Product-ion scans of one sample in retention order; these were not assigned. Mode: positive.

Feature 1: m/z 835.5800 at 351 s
835.5789	100.0
833.5627	2.8
833.0464	0.7

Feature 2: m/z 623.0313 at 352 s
540.0021	100.0
623.0316	87.2
477.9850	38.1
558.0143	33.9
393.9621	27.1
475.9892	23.1
455.9809	20.9
331.9427	17.7
415.9664	14.5
413.9699	13.9

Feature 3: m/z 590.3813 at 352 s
590.3810	100.0
554.3699	72.3
554.8712	43.7
555.3719	13.4
555.8745	4.2

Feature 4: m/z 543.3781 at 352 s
117.0609	100.0
505.3279	96.2
389.2440	88.7
447.2866	80.5
215.1161	54.1
371.2341	45.4
175.1105	42.4
331.1960	40.2
311.2775	37.2
256.2526	35.8

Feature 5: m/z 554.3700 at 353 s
554.3691	100.0
524.3411	0.6

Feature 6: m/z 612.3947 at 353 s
612.3944	100.0
583.3923	3.9
583.8954	1.7
117.0227	1.5
584.3993	1.5
214.9495	0.9
554.3702	0.7
610.4034	0.6
313.1894	0.5
609.3541	0.5

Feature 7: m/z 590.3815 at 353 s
590.3804	100.0
554.3682	55.8
554.8715	31.3
555.3710	13.3
588.3854	3.2
555.8761	2.5
553.3597	2.3

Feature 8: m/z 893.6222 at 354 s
893.6219	100.0

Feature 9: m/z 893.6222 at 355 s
893.6216	100.0

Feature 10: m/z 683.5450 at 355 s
353.2559	100.0
354.2593	23.4
350.2489	5.0

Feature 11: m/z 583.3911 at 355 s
583.3910	100.0
554.3690	0.7
558.0135	0.5

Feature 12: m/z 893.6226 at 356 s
893.6224	100.0

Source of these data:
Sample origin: Paenibacillus
Mass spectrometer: impact HD
Study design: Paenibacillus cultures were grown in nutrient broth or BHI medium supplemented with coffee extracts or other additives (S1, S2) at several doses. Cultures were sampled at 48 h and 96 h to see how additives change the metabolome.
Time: 48 h
Medium: BHI
Material: bacterial culture extract
Project: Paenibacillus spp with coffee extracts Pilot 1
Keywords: Paenibacillus, Coffee
Accession: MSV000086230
